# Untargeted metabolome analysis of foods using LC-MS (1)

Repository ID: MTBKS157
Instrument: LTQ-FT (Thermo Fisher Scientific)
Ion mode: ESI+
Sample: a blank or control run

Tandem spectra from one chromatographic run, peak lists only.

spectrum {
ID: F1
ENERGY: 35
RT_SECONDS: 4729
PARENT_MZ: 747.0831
mz Abundance
605.360 100
728.792 94
543.478 59
666.258 51
685.079 44
674.863 37
259.164 36
700.903 35
278.304 31
327.380 26
566.182 25
475.338 22
515.006 22
715.924 22
729.467 22
451.124 17
453.556 13
499.775 5
}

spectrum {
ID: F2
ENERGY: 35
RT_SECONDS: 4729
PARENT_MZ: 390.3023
mz Abundance
341.331 100
358.958 19
355.254 16
373.012 8
372.188 4
165.066 4
344.135 3
380.833 3
255.897 2
253.155 2
241.196 1
}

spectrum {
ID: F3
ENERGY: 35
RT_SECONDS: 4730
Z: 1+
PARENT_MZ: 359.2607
mz Abundance
341.404 100
251.249 18
340.775 10
265.303 5
247.237 4
153.076 3
323.308 3
154.141 2
328.310 2
349.752 2
303.010 2
151.097 2
301.172 2
209.215 1
188.803 1
257.199 1
288.268 1
299.319 1
156.981 1
201.258 1
274.757 1
}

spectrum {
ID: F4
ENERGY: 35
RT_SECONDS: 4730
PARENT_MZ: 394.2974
mz Abundance
376.211 100
377.195 74
391.455 24
334.354 21
351.873 18
324.156 16
337.949 16
165.801 16
358.919 14
300.237 12
385.461 12
313.274 11
309.328 11
317.381 10
238.916 10
223.219 9
237.239 8
169.840 8
336.087 8
197.192 7
183.220 7
257.306 7
}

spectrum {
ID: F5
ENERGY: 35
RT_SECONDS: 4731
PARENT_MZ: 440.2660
mz Abundance
421.958 100
253.253 36
409.277 32
405.066 30
210.179 28
366.168 27
339.951 27
418.890 27
274.152 27
178.911 22
294.853 20
423.452 19
223.239 17
386.883 17
343.016 14
177.179 14
266.023 14
336.334 13
268.854 13
379.129 12
142.845 12
241.235 11
}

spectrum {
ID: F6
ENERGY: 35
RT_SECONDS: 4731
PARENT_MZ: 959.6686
mz Abundance
940.750 100
827.149 91
642.483 87
915.861 83
882.720 80
606.800 67
596.060 65
867.280 36
724.370 32
329.766 29
923.102 17
}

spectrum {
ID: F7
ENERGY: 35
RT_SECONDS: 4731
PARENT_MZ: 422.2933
mz Abundance
386.869 100
373.007 85
265.191 73
404.265 59
337.222 54
405.266 48
355.340 42
369.226 38
327.142 36
275.207 32
357.027 26
185.230 22
155.110 20
390.896 20
245.247 20
211.179 18
348.071 18
386.048 18
296.135 17
177.142 15
201.167 14
371.651 13
}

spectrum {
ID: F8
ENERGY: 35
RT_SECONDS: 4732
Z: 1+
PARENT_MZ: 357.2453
mz Abundance
341.327 100
323.221 8
315.239 5
127.076 2
187.204 2
109.018 1
286.225 1
350.410 1
184.173 1
227.280 1
185.072 1
}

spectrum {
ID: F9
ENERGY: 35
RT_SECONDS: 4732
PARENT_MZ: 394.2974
mz Abundance
377.330 100
375.975 31
341.310 27
301.794 26
321.217 26
329.166 19
183.035 18
257.255 15
370.942 15
205.117 14
363.175 14
135.122 12
189.093 11
361.991 11
263.099 10
387.240 9
376.658 9
177.218 9
344.744 8
348.362 8
349.313 8
166.928 7
}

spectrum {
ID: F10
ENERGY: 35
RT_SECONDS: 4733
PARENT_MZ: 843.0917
mz Abundance
796.325 100
822.393 37
448.513 29
805.299 22
748.136 21
773.388 18
590.818 14
501.497 14
532.699 10
789.713 8
}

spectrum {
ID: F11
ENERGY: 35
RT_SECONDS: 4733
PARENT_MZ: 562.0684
mz Abundance
428.230 100
544.427 86
477.892 55
458.265 53
515.205 47
397.314 47
543.261 44
264.848 35
497.182 32
381.014 31
377.255 27
450.926 27
348.083 22
177.098 22
489.238 21
373.764 20
445.242 20
468.040 20
545.252 19
331.022 18
404.113 17
487.480 14
}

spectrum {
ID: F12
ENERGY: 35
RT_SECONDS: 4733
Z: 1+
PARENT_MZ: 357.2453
mz Abundance
339.304 100
315.104 4
315.973 4
321.260 3
294.346 3
279.184 2
269.157 2
238.989 2
301.205 2
143.071 2
254.984 1
227.194 1
235.114 1
181.012 1
}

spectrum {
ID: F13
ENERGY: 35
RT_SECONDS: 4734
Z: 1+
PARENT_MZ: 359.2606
mz Abundance
341.246 100
251.281 13
265.301 8
315.343 5
233.227 3
323.271 2
313.043 2
269.203 2
310.199 2
324.020 1
239.079 1
341.987 1
169.103 1
272.814 1
224.991 1
}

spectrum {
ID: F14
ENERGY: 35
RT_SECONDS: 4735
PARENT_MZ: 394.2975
mz Abundance
282.322 100
359.240 87
376.452 77
287.151 60
345.064 57
366.992 56
278.093 44
360.074 43
341.105 41
257.239 32
268.142 29
363.218 28
271.256 21
280.218 19
342.856 18
316.884 18
320.221 17
179.104 17
207.902 16
375.737 15
175.996 13
305.129 9
}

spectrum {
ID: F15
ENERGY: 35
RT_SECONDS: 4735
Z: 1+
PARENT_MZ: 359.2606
mz Abundance
342.395 100
312.365 44
341.693 40
275.209 31
343.285 22
197.125 22
293.273 20
324.776 17
253.130 17
310.068 16
311.079 15
225.091 13
328.971 13
252.304 12
323.261 11
148.839 11
316.213 11
235.203 10
288.306 10
179.136 9
193.136 9
217.086 8
}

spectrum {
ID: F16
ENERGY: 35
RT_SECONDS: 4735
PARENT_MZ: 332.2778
mz Abundance
314.100 100
279.303 81
315.102 73
283.121 35
301.013 30
199.189 22
171.075 15
186.974 14
272.048 13
225.146 12
308.960 10
239.111 9
192.878 9
297.361 7
222.021 6
268.943 6
228.057 5
134.982 5
184.135 4
247.085 4
238.171 3
156.938 2
}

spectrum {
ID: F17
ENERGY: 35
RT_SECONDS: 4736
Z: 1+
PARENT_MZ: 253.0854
mz Abundance
235.126 100
151.049 97
217.275 42
225.252 24
237.995 16
211.041 14
224.175 13
171.069 12
197.098 11
193.197 9
179.102 8
128.944 8
136.974 8
155.027 7
177.023 6
180.924 6
178.136 6
141.062 6
209.159 5
133.024 5
184.966 5
199.165 5
}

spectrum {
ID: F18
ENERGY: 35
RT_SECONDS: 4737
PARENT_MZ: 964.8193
mz Abundance
887.941 100
623.486 36
636.032 30
918.148 28
548.393 17
}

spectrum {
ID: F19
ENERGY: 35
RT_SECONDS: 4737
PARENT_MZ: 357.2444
mz Abundance
339.243 100
263.267 8
321.371 7
278.998 5
340.111 3
349.027 3
315.935 3
325.296 2
193.101 2
279.899 2
269.328 2
336.883 2
191.103 2
314.823 1
185.159 1
223.205 1
227.234 1
338.039 1
}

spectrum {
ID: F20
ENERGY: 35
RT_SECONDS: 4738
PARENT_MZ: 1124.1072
mz Abundance
489.011 100
992.183 58
937.635 10
}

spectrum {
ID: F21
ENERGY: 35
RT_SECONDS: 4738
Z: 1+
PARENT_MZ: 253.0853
mz Abundance
151.023 100
235.160 87
217.216 45
225.175 33
231.866 26
197.019 16
141.045 9
151.995 8
239.099 7
199.224 7
208.219 6
238.015 6
221.119 5
118.868 5
164.944 5
177.834 4
171.016 4
123.021 4
147.014 3
185.170 3
149.051 3
117.076 2
}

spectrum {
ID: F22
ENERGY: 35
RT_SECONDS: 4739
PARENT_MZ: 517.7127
mz Abundance
499.512 100
283.297 95
353.384 26
303.376 22
399.415 21
440.381 21
481.312 19
221.164 18
307.860 17
445.331 15
476.155 15
345.873 14
506.486 14
265.232 14
489.050 11
467.562 11
480.385 10
344.178 10
471.274 9
426.314 9
382.281 8
237.140 8
}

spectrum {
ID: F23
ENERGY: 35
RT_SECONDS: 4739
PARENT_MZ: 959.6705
mz Abundance
913.907 100
590.412 62
819.174 46
808.365 30
926.601 24
796.958 9
}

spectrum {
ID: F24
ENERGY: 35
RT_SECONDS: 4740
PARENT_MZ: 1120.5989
mz Abundance
682.620 100
1084.049 23
1102.583 14
}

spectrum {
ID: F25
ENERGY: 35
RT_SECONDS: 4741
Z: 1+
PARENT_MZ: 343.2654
mz Abundance
325.254 100
307.202 3
}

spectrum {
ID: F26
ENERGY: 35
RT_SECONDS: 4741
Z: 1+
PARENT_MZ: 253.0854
mz Abundance
151.060 100
235.258 73
225.115 42
238.126 27
239.144 21
209.086 16
217.161 16
207.071 15
167.187 15
196.896 11
175.134 11
193.110 11
231.934 8
141.024 8
233.915 8
161.122 7
211.259 7
210.182 7
91.114 6
169.010 6
165.146 5
154.937 5
}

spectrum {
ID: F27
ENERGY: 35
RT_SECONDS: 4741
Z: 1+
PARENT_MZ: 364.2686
mz Abundance
346.105 100
146.940 13
201.186 10
137.079 9
347.180 9
151.135 8
328.887 8
314.789 8
140.927 8
307.266 7
143.064 7
216.930 7
265.182 6
120.986 5
267.335 5
177.092 5
226.173 4
228.836 4
324.183 4
164.993 4
153.166 4
295.124 4
}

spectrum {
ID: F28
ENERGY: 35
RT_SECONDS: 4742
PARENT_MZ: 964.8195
mz Abundance
938.317 100
748.919 92
796.588 65
307.044 57
451.097 37
947.540 33
309.998 26
749.895 23
}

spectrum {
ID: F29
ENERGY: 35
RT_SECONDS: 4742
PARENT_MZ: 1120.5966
mz Abundance
891.308 100
989.902 69
778.006 57
752.614 26
}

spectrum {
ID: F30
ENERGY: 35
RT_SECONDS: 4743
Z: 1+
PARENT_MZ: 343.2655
mz Abundance
325.239 100
307.295 3
247.147 2
}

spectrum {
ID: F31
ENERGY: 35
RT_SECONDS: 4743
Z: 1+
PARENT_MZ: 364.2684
mz Abundance
346.277 100
165.018 20
347.159 20
319.944 16
152.932 16
127.069 15
136.955 12
318.955 11
194.981 11
295.327 9
211.072 8
123.066 8
132.901 8
138.846 7
327.699 7
259.139 7
293.264 6
321.344 6
104.974 6
140.887 6
147.021 6
235.151 5
}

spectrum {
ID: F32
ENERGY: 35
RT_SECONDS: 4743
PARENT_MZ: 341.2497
mz Abundance
323.340 100
247.223 4
217.104 2
135.144 2
299.319 1
231.188 1
211.094 1
175.138 1
149.092 1
157.183 1
120.953 1
256.827 1
285.151 1
}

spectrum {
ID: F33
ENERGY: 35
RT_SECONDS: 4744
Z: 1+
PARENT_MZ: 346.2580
mz Abundance
328.374 100
310.771 85
293.235 84
327.202 38
235.285 35
329.101 30
181.194 27
191.222 27
325.925 21
211.055 18
275.240 16
315.179 16
253.040 15
233.228 14
193.044 12
297.219 11
268.994 11
225.236 10
241.131 10
272.073 9
251.230 9
237.257 8
}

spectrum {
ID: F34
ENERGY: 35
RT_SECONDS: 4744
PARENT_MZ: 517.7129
mz Abundance
499.194 100
509.275 68
357.720 60
436.283 47
469.269 34
481.505 28
220.854 24
475.294 20
291.168 19
399.035 18
497.330 17
471.172 14
452.408 14
400.940 8
370.728 8
448.833 6
}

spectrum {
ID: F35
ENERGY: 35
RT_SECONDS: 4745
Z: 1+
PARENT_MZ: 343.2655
mz Abundance
325.266 100
307.216 3
}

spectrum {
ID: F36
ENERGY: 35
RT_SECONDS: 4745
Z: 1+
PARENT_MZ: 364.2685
mz Abundance
346.087 100
346.930 23
277.025 17
328.716 17
333.142 17
125.134 15
145.069 13
171.127 11
135.136 11
265.146 10
169.153 9
146.994 8
329.381 8
306.741 7
177.068 7
295.165 7
223.033 6
120.066 6
150.912 5
113.017 5
233.792 5
237.146 5
}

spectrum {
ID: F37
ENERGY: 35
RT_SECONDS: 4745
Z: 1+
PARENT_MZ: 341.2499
mz Abundance
323.302 100
149.021 2
135.037 2
295.351 1
203.064 1
143.115 1
305.274 1
211.142 1
}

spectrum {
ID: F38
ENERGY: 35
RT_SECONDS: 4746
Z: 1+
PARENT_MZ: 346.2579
mz Abundance
328.325 100
310.791 52
329.104 51
293.085 34
235.282 25
229.230 20
147.055 19
315.288 16
179.193 15
253.237 13
161.085 12
294.908 11
310.057 11
243.801 9
265.284 9
137.134 9
135.031 9
241.153 8
227.165 8
233.248 8
275.278 7
267.085 7
}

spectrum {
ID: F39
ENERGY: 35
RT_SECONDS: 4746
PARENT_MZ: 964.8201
mz Abundance
854.247 100
946.154 86
504.933 76
463.243 60
816.647 60
946.756 23
918.642 18
947.419 12
}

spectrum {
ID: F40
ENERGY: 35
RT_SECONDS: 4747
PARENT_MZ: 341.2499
mz Abundance
323.231 100
247.244 5
305.266 4
148.995 2
295.224 2
217.251 1
285.167 1
108.919 1
160.940 1
231.112 1
314.389 1
175.039 1
241.143 1
163.113 1
243.171 1
}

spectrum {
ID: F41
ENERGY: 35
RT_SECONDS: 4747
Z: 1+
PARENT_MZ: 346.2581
mz Abundance
328.241 100
329.177 62
293.179 44
311.049 42
310.161 35
275.208 32
315.075 31
235.112 25
337.013 24
250.922 24
253.117 22
241.170 15
197.010 14
155.105 14
212.950 13
297.325 13
191.178 12
239.228 12
173.129 12
291.776 11
233.193 11
294.170 10
}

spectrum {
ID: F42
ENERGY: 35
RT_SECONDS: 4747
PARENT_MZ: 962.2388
mz Abundance
634.293 100
775.259 63
727.431 50
627.384 50
890.408 47
698.284 12
647.404 10
357.775 9
}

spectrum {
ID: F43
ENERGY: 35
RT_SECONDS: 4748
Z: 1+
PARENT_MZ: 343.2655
mz Abundance
326.288 100
327.147 4
313.157 3
298.105 2
309.371 2
295.204 2
335.398 1
270.195 1
316.300 1
}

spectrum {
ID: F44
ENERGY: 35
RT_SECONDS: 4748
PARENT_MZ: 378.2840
mz Abundance
360.362 100
361.136 100
288.938 33
343.303 27
329.034 25
145.130 22
290.015 20
324.362 19
128.986 18
342.406 17
278.976 16
337.233 15
347.266 15
215.925 15
301.030 15
325.151 13
269.053 13
239.058 12
132.891 11
151.018 11
188.949 11
222.015 11
}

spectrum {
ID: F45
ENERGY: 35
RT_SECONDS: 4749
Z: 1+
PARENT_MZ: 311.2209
mz Abundance
293.218 100
275.238 20
253.133 8
183.079 4
265.187 4
267.168 2
257.227 2
235.219 2
229.153 2
139.091 2
233.182 2
298.975 1
241.151 1
282.311 1
142.992 1
226.014 1
207.120 1
226.927 1
294.364 1
171.190 1
178.916 1
155.123 1
}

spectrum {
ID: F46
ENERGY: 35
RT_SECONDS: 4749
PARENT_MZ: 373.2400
mz Abundance
355.275 100
279.279 39
356.338 12
280.899 11
265.028 9
337.407 8
284.251 7
327.098 6
311.224 6
336.166 5
172.898 5
229.212 5
211.143 5
161.157 4
214.993 4
327.838 4
364.357 4
326.204 3
342.070 3
324.017 3
197.174 3
297.173 3
}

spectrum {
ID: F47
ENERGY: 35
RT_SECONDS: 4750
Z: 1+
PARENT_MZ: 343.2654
mz Abundance
326.243 100
313.111 8
295.264 6
308.258 2
309.092 2
267.171 2
327.217 1
122.871 1
270.206 1
280.988 1
317.227 1
}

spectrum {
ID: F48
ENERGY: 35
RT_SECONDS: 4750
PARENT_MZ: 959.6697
mz Abundance
919.496 100
899.964 41
859.936 28
612.797 20
532.942 10
}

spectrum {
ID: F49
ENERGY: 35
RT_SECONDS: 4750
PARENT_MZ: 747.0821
mz Abundance
335.266 100
664.775 48
578.877 40
571.431 39
688.568 34
600.216 26
701.469 18
562.791 16
524.527 11
459.213 7
}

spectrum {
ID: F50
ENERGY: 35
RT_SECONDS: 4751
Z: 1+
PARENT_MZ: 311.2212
mz Abundance
293.203 100
275.261 17
253.061 8
251.165 5
155.010 4
181.143 3
208.996 3
268.935 3
290.686 3
182.930 2
199.011 2
227.267 2
247.892 2
210.874 2
153.079 2
212.964 2
149.008 2
141.134 2
90.950 2
297.217 1
151.031 1
235.264 1
}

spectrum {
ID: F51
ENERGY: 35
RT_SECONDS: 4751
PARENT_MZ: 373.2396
mz Abundance
355.197 100
283.317 47
279.311 40
337.299 20
284.299 19
229.069 13
211.187 11
265.175 10
150.977 9
243.240 9
327.336 8
356.152 8
257.008 8
329.213 7
311.354 7
247.102 7
273.008 6
156.966 5
173.028 5
341.827 5
237.234 4
161.098 4
}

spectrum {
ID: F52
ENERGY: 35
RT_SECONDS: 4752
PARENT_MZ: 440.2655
mz Abundance
422.091 100
386.861 28
363.299 17
249.140 8
372.891 8
398.705 8
348.150 8
357.311 8
315.294 7
150.871 7
423.308 6
252.990 6
235.171 5
311.048 5
201.051 5
349.300 5
404.380 5
396.106 5
386.045 5
277.043 4
420.276 4
213.225 4
}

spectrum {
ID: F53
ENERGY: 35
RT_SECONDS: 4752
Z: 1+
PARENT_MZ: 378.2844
mz Abundance
360.169 100
360.984 73
342.990 55
369.334 39
273.068 24
290.196 18
368.226 16
347.106 15
288.900 15
177.095 14
143.097 12
144.839 12
202.873 10
166.180 10
304.226 9
325.084 8
136.967 8
264.066 7
301.351 7
314.022 7
227.991 7
278.766 7
}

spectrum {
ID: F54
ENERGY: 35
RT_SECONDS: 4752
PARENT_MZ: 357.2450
mz Abundance
339.208 100
279.071 11
321.350 5
263.232 5
340.167 4
294.256 3
348.419 3
254.987 3
186.976 3
241.029 3
258.179 2
208.987 2
229.233 2
207.104 1
243.156 1
326.235 1
337.334 1
227.084 1
}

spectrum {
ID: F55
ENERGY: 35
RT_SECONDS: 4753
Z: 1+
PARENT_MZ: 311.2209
mz Abundance
293.174 100
275.238 28
253.163 6
251.258 3
195.052 2
215.064 2
143.015 2
193.145 2
256.911 2
200.944 2
227.114 2
237.126 2
255.072 2
183.059 2
267.096 1
203.047 1
199.142 1
125.134 1
279.947 1
225.286 1
269.211 1
279.213 1
}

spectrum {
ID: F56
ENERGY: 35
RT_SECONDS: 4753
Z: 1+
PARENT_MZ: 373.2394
mz Abundance
355.280 100
283.228 63
279.262 18
356.185 14
161.033 9
327.214 9
337.124 7
245.249 7
296.365 6
172.971 6
281.083 5
228.996 4
324.271 4
313.013 3
261.244 3
200.921 3
227.176 3
339.085 3
196.890 3
167.041 2
147.005 2
298.240 2
}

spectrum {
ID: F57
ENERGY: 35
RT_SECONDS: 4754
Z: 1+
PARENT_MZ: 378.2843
mz Abundance
360.237 100
361.158 65
343.284 35
342.652 32
144.915 18
288.967 14
162.883 13
329.101 11
196.238 10
347.024 10
276.254 10
128.967 7
141.073 7
155.000 6
197.155 6
301.017 6
139.170 5
151.161 5
210.063 5
211.753 5
161.066 5
318.239 5
}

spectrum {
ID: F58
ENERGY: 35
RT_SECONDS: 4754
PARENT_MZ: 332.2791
mz Abundance
300.995 100
283.089 96
195.165 87
315.112 76
297.248 58
191.165 57
323.361 53
151.049 46
212.876 43
305.699 43
245.975 26
237.163 26
107.075 23
288.034 22
163.040 19
138.831 18
229.279 17
155.014 17
247.197 15
197.209 11
224.912 10
109.041 8
}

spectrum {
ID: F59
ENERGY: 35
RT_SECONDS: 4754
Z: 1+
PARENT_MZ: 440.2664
mz Abundance
422.004 100
404.153 16
384.209 16
280.755 13
405.095 12
295.131 11
310.858 11
390.480 10
387.123 8
341.002 8
408.390 8
423.423 8
378.386 7
377.202 6
376.242 6
183.008 5
177.194 5
187.196 5
217.146 4
237.280 4
409.447 4
322.920 4
}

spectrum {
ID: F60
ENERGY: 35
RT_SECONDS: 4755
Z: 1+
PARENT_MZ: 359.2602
mz Abundance
341.329 100
323.186 9
251.308 8
265.244 6
147.138 4
310.106 4
272.959 2
285.009 2
216.835 2
300.077 2
342.151 1
266.044 1
211.026 1
}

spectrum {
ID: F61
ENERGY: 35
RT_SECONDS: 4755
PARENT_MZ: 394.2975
mz Abundance
376.823 100
375.973 71
353.327 51
293.869 31
385.192 28
243.863 27
341.399 22
360.102 20
350.050 18
372.270 17
215.228 17
151.153 16
359.389 15
345.309 15
255.960 14
363.095 12
366.341 12
120.929 10
132.957 10
307.165 9
251.973 8
174.073 7
}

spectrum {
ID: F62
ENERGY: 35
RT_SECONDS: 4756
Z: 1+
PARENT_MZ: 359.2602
mz Abundance
342.367 100
341.700 52
343.133 30
328.744 24
293.365 19
275.221 17
234.954 16
310.893 16
252.116 14
307.270 10
266.277 10
237.248 9
106.974 8
155.121 7
174.030 6
296.797 6
153.109 5
223.166 5
193.189 5
329.407 5
165.120 5
159.160 5
}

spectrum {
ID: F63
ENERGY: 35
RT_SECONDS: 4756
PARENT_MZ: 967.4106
mz Abundance
947.791 100
949.618 67
884.908 54
959.227 39
923.800 39
948.702 35
850.178 35
723.807 24
852.325 18
926.806 15
}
